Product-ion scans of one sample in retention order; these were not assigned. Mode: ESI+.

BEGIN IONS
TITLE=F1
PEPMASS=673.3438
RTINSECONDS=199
101.0689 44
105.0642 38
116.0717 38
129.1010 43
145.0978 42
175.1205 38
187.0663 39
216.0953 44
258.1107 57
299.1747 35
369.6941 38
374.2109 36
485.2477 35
487.2418 37
502.2760 68
573.3088 100
574.3152 43
600.3259 54
END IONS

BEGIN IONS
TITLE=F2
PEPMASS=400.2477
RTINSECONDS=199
110.0704 14
115.9604 100
117.9594 34
120.0770 22
125.9885 16
129.1026 14
136.0784 13
147.1197 14
159.0942 16
175.1208 17
181.0954 41
185.1642 37
212.1029 14
229.9203 13
260.1945 13
311.9462 18
353.9576 16
397.9761 18
END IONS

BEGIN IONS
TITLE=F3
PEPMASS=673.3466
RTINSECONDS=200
129.1003 39
147.1134 24
158.0904 50
175.1179 36
216.0993 26
228.1327 33
229.1380 26
315.1689 31
357.1912 29
369.6932 26
374.2080 24
378.6984 28
398.1886 25
416.2195 24
502.2705 47
573.3092 100
574.3139 44
600.3187 45
END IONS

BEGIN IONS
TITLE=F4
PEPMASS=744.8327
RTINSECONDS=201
129.1024 26
130.0824 14
147.1109 22
227.0676 34
245.0738 28
248.1586 17
288.1214 16
316.1137 25
387.1477 53
388.1545 18
486.2207 18
613.9226 13
622.0204 23
623.2265 18
713.3474 20
726.8430 16
735.8184 15
744.8354 100
END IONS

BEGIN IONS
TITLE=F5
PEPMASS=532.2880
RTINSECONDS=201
104.0515 13
110.0688 10
158.0936 15
159.0866 20
169.1304 14
175.1191 43
217.1327 14
245.0939 27
271.1723 38
339.1691 9
358.1763 13
380.6816 9
461.6974 11
473.1081 10
501.5753 12
519.2815 11
524.7927 14
532.2902 100
END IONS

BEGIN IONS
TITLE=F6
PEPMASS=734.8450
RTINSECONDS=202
130.0837 7
217.0817 8
227.0655 40
245.0753 26
248.1584 11
258.1095 15
288.1187 24
316.1118 100
317.1175 13
349.2071 17
359.1923 7
387.1511 31
388.1548 10
401.1541 8
462.2915 10
486.2188 8
502.1830 8
702.2891 7
END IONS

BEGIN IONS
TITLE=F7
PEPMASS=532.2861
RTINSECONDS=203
104.0516 18
129.1041 20
136.0766 25
138.0669 16
158.0981 23
175.1178 31
183.1076 20
186.0798 18
212.1094 21
233.1292 18
245.0939 28
271.1733 33
288.2014 25
311.0980 21
354.1357 21
358.1836 16
402.2121 21
532.2861 100
END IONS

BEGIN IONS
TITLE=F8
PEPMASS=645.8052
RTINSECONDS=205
93.0394 44
110.0700 53
120.0837 32
129.1026 29
155.0840 34
167.0818 28
175.1184 42
184.1046 26
185.0952 34
220.1225 30
241.0854 30
258.1023 32
330.1580 28
342.1229 26
446.7165 26
499.3024 27
596.3582 26
644.0059 100
END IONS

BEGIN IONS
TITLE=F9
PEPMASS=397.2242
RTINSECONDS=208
113.9640 24
115.9585 30
120.0786 100
129.1025 48
130.0857 58
147.1127 74
171.1119 38
173.1293 28
175.1131 23
181.0978 61
199.1047 25
207.1139 35
208.1176 23
230.1510 39
246.1277 25
248.1570 72
282.1387 32
349.2013 80
END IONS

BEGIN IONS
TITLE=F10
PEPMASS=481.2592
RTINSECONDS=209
110.0716 15
120.0780 25
129.1037 30
136.0753 23
147.0722 15
158.0899 15
170.0662 13
173.1264 12
175.1151 20
197.1256 11
208.0993 11
230.1226 11
286.1548 13
287.1502 11
316.1236 13
418.2241 13
449.2310 11
481.2591 100
END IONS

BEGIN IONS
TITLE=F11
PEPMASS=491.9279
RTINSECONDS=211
120.0801 26
129.1024 100
130.0843 34
147.1133 29
157.0596 39
159.0899 31
175.0708 48
187.1087 39
189.0858 34
215.1035 26
217.0796 33
218.1464 27
226.1531 49
244.1648 87
245.1699 32
357.2454 33
396.2281 43
414.2308 27
END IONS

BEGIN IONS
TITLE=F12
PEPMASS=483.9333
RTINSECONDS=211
110.0704 63
113.0676 63
129.1021 48
156.0763 43
161.0729 53
171.1479 100
173.1240 39
181.0590 39
186.0840 58
187.0810 46
199.1429 43
200.1383 34
237.1253 36
257.1237 43
319.1307 36
393.2197 32
481.2661 37
482.2704 43
END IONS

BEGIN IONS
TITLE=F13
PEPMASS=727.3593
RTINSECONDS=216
129.1026 29
131.1150 23
181.0967 29
183.1504 26
199.1045 29
209.0924 60
218.1488 33
242.1488 55
294.1821 32
328.2026 26
339.2021 100
340.2015 24
422.2432 26
450.2354 49
556.3458 94
557.3458 38
671.3705 25
727.3578 50
END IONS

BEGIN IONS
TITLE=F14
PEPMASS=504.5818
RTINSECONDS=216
110.0705 27
120.0777 26
129.1027 100
130.0890 53
171.1151 28
183.1482 33
203.0998 27
208.1024 29
212.1023 26
215.1369 31
219.0779 28
220.0844 23
227.0643 23
243.1366 34
244.0878 22
278.1154 25
356.1700 27
385.1523 24
END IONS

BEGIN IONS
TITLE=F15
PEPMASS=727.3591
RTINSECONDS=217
181.0955 40
183.1497 52
199.1073 44
200.1033 30
209.0912 38
218.1485 59
227.0985 28
242.1497 52
294.1803 37
328.1957 37
329.1793 52
339.2012 100
340.1996 32
346.2040 45
450.2325 76
556.3430 60
557.3431 28
727.3547 68
END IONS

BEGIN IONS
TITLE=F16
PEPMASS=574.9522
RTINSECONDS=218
112.0822 26
120.0798 39
129.0992 64
158.0893 34
169.0963 25
173.1317 43
175.1194 28
189.0667 39
197.1245 29
235.1445 24
258.1071 26
260.1045 29
283.1732 25
286.1376 24
288.1999 50
289.1963 36
545.2999 100
546.3068 57
END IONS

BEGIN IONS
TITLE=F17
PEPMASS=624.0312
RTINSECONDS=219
393.9680 3
455.9862 3
475.9928 3
477.9869 5
540.0048 13
558.0151 4
622.0282 100
624.0293 3
END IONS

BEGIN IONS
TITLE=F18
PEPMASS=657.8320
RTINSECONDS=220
102.0555 13
118.0899 13
169.0946 18
186.1225 48
187.1217 13
197.0906 15
214.1179 100
215.1113 17
226.1252 14
231.0930 14
232.1418 29
244.0903 15
245.0769 19
315.1220 15
328.1978 18
416.2606 19
557.2540 18
602.0312 13
END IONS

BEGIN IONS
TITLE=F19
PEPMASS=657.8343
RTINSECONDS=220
110.0697 33
136.0746 29
157.1324 29
158.0891 39
169.0943 59
186.1227 46
197.0893 40
214.1184 100
215.1178 29
244.0945 36
315.1259 33
344.1422 42
345.2326 38
386.6811 29
416.2632 44
458.1870 27
547.2961 27
622.0454 30
END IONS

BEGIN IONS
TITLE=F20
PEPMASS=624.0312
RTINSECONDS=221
393.9694 2
455.9855 3
475.9934 3
477.9879 5
540.0047 11
541.0062 2
558.0155 4
622.0284 100
END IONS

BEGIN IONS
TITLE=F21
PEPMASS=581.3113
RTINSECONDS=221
101.0709 23
110.0741 25
120.0800 28
145.0947 23
173.0929 35
185.0905 32
197.1314 25
215.1373 100
216.1372 28
230.1530 26
243.1350 22
268.1298 24
286.1765 28
308.1560 31
379.1897 47
553.2954 24
563.2820 56
564.2710 29
END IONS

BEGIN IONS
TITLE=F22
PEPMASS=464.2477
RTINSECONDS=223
119.0476 23
130.0978 10
136.0743 100
137.0767 16
166.0585 10
175.1196 21
187.1020 11
215.1353 11
227.0959 10
229.1243 19
233.1275 9
246.1510 12
249.1569 25
265.1219 11
293.1090 14
340.2107 9
359.2379 13
407.1985 10
END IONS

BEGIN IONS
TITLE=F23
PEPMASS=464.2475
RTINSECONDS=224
109.0976 10
129.0989 41
130.0489 16
136.0752 100
137.0772 23
159.0934 16
175.1206 28
187.1389 16
195.1117 12
215.1404 21
249.1574 29
265.1174 31
293.1151 15
308.1666 11
324.1249 13
356.7047 11
359.2466 13
377.7088 12
END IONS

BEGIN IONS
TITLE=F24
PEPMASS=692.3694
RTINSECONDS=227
120.0797 28
130.0861 31
143.1120 30
159.0902 28
183.0812 43
199.0680 29
199.1066 42
218.1482 53
245.0922 38
246.1462 26
301.1912 28
361.1464 41
384.1993 46
497.2741 29
602.0134 100
609.2908 43
667.9865 29
692.3707 93
END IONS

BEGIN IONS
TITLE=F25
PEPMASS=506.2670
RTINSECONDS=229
110.0696 100
120.0780 23
129.1007 50
141.0646 27
158.0945 26
159.0744 26
166.0596 24
171.1140 24
175.1164 49
185.0554 31
187.1456 24
199.1144 28
201.1244 46
231.0952 29
241.0829 23
369.1299 24
387.2614 27
500.3551 46
END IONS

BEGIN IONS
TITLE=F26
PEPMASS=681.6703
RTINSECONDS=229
102.0502 18
110.0693 35
115.0843 18
129.1006 18
136.0739 22
155.0783 15
159.0910 100
160.0914 16
175.1178 28
186.1203 33
249.1278 15
266.1220 15
287.1376 14
337.1910 17
425.2503 15
488.2898 23
622.0234 78
623.0139 22
END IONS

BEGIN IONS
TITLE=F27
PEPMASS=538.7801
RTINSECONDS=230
102.0543 11
104.0517 16
120.0794 10
129.1017 100
130.0877 17
147.1133 14
171.0753 9
185.0904 10
209.0931 15
213.0865 22
215.1387 21
216.1365 18
226.1194 33
240.1332 11
244.1302 16
245.1260 9
344.1210 11
391.1988 10
END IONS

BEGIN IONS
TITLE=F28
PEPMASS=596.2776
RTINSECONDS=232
129.1042 15
130.1066 15
136.0753 100
137.0779 15
143.1141 18
158.0905 24
175.1185 25
227.0683 15
251.0974 26
279.0956 15
282.1695 16
330.6999 21
345.2207 39
408.1373 15
474.2651 52
540.2801 14
573.3328 26
594.7755 16
END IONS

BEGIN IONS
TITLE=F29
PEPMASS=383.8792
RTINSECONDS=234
120.0818 49
129.1042 15
141.1015 18
156.1008 33
157.1328 33
158.0933 16
183.1140 18
185.1296 11
201.1221 100
229.1147 19
235.1081 41
236.1099 11
258.1612 11
263.1014 16
276.1660 13
286.1880 19
347.2022 16
348.2162 11
END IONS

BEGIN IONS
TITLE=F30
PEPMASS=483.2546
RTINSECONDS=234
110.0691 28
120.0797 100
129.1052 25
136.0748 23
143.1144 30
158.0930 46
165.1033 69
175.1168 73
186.0890 33
198.0840 33
213.1565 23
226.0871 26
227.1754 27
240.1365 26
299.1661 26
364.1975 27
387.2642 30
417.8298 27
END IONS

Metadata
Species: Homo sapiens
Mass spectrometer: maXis
Study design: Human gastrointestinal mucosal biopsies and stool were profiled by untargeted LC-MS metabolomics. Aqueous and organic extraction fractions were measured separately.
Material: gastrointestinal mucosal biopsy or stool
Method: aqueous extract, maXis
Study: Human dataset
Tags: Human, Gastrointestinal tract
MassIVE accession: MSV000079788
